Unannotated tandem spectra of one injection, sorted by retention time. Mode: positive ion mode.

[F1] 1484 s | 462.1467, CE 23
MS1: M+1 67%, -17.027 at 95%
M 5 to 20% at m/z 65.9162; 79.0825; 85.9311; 144.8190; 146.1839; 156.8105; 203.0818; 262.9987; 322.3902; 327.4037.
VS over 50% at m/z 202.0777.

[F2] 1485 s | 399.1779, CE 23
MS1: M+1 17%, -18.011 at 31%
W up to 5% at m/z 76.9720; 133.9831; 164.8103; 245.9645; 265.0406; 362.3276.
M 5 to 20% at m/z 202.0772.
VS over 50% at m/z 399.1777.

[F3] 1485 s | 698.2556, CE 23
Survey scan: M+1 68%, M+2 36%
S 20 to 50% at m/z 94.8818; 95.8677; 228.7882; 345.8617; 370.6586.
VS over 50% at m/z 202.0781.

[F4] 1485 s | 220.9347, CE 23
M 5 to 20% at m/z 79.8824.
VS over 50% at m/z 90.9765; 202.0779.

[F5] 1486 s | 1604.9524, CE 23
S 20 to 50% at m/z 151.1485; 178.0113; 194.3574; 243.3807; 300.9201; 468.5700.
VS over 50% at m/z 202.0781.

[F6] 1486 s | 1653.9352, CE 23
S 20 to 50% at m/z 210.2647; 249.3078; 257.9833; 275.3155; 283.1797; 303.7730; 399.5589; 458.8321; 486.8102; 528.0406; 586.2877; 597.4152; 1165.8816; 1201.4006.
VS over 50% at m/z 202.0782.

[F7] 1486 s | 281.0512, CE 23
M 5 to 20% at m/z 53.0172; 84.0266; 85.8824; 126.1526.
S 20 to 50% at m/z 203.0814; 281.0514.
VS over 50% at m/z 202.0779.

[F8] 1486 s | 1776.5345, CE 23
M 5 to 20% at m/z 160.1681; 161.6779; 178.4000; 302.8215; 312.3705; 381.3070; 838.8449.
S 20 to 50% at m/z 203.0839; 433.7800; 566.8307; 775.9033; 882.1639; 894.6765; 900.8611; 1156.6991.
VS over 50% at m/z 202.0775.

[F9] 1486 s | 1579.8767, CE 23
S 20 to 50% at m/z 179.3782; 220.5376; 407.4749; 443.1492; 926.0170; 1374.6915.
VS over 50% at m/z 202.0781.

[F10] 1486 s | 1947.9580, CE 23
S 20 to 50% at m/z 184.4314; 376.9379; 572.2290.
VS over 50% at m/z 202.0781.

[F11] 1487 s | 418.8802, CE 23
M 5 to 20% at m/z 67.9230; 203.0847; 372.9995.
S 20 to 50% at m/z 282.9059.
VS over 50% at m/z 202.0775.

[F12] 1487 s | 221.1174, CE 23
M 5 to 20% at m/z 88.9782; 107.9321.
S 20 to 50% at m/z 90.9767; 202.0774.
VS over 50% at m/z 221.1172.

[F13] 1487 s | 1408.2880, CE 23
S 20 to 50% at m/z 203.0820; 368.0732; 396.8103; 471.1479; 514.2357; 978.8647; 1091.0414; 1131.5732.
VS over 50% at m/z 202.0775.

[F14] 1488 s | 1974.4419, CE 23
S 20 to 50% at m/z 173.2499; 208.1468; 237.2724; 269.7817; 274.9041; 365.1391; 561.1439; 577.5325; 878.1389; 1233.4404.
VS over 50% at m/z 202.0778.

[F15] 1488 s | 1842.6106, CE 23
S 20 to 50% at m/z 300.1162; 450.5085; 1242.9948; 1369.2885; 1440.4824.
VS over 50% at m/z 202.0780.

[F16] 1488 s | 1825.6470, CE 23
S 20 to 50% at m/z 169.8040; 201.0688; 247.0869; 251.3983; 400.6677; 406.0271; 857.6335; 910.2863; 1160.6757; 1377.9365.
VS over 50% at m/z 202.0779.

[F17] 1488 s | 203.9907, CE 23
M 5 to 20% at m/z 50.9955; 69.9164; 88.0071; 88.9782; 102.9121; 118.1599; 136.8857.
VS over 50% at m/z 202.0777; 203.9907.

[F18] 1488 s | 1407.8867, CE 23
S 20 to 50% at m/z 370.9805; 399.9977; 438.1023; 447.3353; 510.1097.
VS over 50% at m/z 202.0781.

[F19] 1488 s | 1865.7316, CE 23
S 20 to 50% at m/z 171.3909; 203.0862; 244.2475; 250.4530; 369.5380; 389.9169; 603.2128; 731.4542; 931.7684; 1427.5189; 1437.6301; 1805.0815; 1848.4901.
VS over 50% at m/z 202.0782.

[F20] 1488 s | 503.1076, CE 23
M 5 to 20% at m/z 129.8325; 194.1638; 197.1208; 305.2779; 312.7694; 488.2097.
S 20 to 50% at m/z 149.0450; 281.0511; 359.0288.
VS over 50% at m/z 202.0781; 299.0623; 415.0368.

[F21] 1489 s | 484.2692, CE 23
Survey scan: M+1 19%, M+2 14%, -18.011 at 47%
M 5 to 20% at m/z 305.8015.
S 20 to 50% at m/z 88.9779; 355.7765; 484.2758.
VS over 50% at m/z 202.0780.

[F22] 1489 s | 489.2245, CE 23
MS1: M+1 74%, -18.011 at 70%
M 5 to 20% at m/z 58.0790; 66.0146; 236.8599; 354.2591.
S 20 to 50% at m/z 202.0777.
VS over 50% at m/z 489.2250.

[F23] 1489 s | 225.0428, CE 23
M 5 to 20% at m/z 88.9782; 219.7691.
VS over 50% at m/z 202.0776; 225.0430.

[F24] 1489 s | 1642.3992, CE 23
S 20 to 50% at m/z 184.0869; 219.1804; 230.7792; 274.5862; 319.1483; 373.3304; 725.0019; 737.6168; 846.8444; 1123.9343; 1483.3837; 1597.6156.
VS over 50% at m/z 202.0781.

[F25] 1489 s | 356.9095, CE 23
M 5 to 20% at m/z 73.0468; 130.8466; 177.9246; 200.9155; 217.2666; 336.0425; 349.8614.
S 20 to 50% at m/z 287.0081.
VS over 50% at m/z 202.0775.

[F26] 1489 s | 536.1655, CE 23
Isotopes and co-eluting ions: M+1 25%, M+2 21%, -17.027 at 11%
M 5 to 20% at m/z 180.9283; 233.9830; 486.8185; 487.5187; 527.2859.
S 20 to 50% at m/z 203.0847; 281.0512; 284.2333; 415.0373; 503.1071.
VS over 50% at m/z 202.0777; 299.0618.

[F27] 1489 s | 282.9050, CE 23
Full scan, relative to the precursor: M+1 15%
M 5 to 20% at m/z 105.8569; 109.9515; 137.9982; 228.7947; 251.9781.
VS over 50% at m/z 202.0780.

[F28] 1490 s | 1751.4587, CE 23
M 5 to 20% at m/z 177.4141; 178.0285; 276.1629.
S 20 to 50% at m/z 156.9996; 181.3468; 262.4389; 342.0134; 569.8652; 577.4492; 1720.8525.
VS over 50% at m/z 202.0777.

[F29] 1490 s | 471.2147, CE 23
M 5 to 20% at m/z 72.9171; 80.0273; 125.9912; 207.9701; 299.8512; 316.7618; 345.1398; 444.0120.
VS over 50% at m/z 202.0776; 471.2149.

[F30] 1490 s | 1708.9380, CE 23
S 20 to 50% at m/z 199.5822; 290.8230; 340.6186; 711.6038; 1673.1855.
VS over 50% at m/z 202.0777.

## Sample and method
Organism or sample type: Homo sapiens
Instrument: Thermo Orbitrap Exploris 240
Strain: HFF-hTERT fibroblasts
Material: cultured fibroblast cells
Time: 24 hours post infection
Treatment: HCMV infection (TB40/E-GFP)
Run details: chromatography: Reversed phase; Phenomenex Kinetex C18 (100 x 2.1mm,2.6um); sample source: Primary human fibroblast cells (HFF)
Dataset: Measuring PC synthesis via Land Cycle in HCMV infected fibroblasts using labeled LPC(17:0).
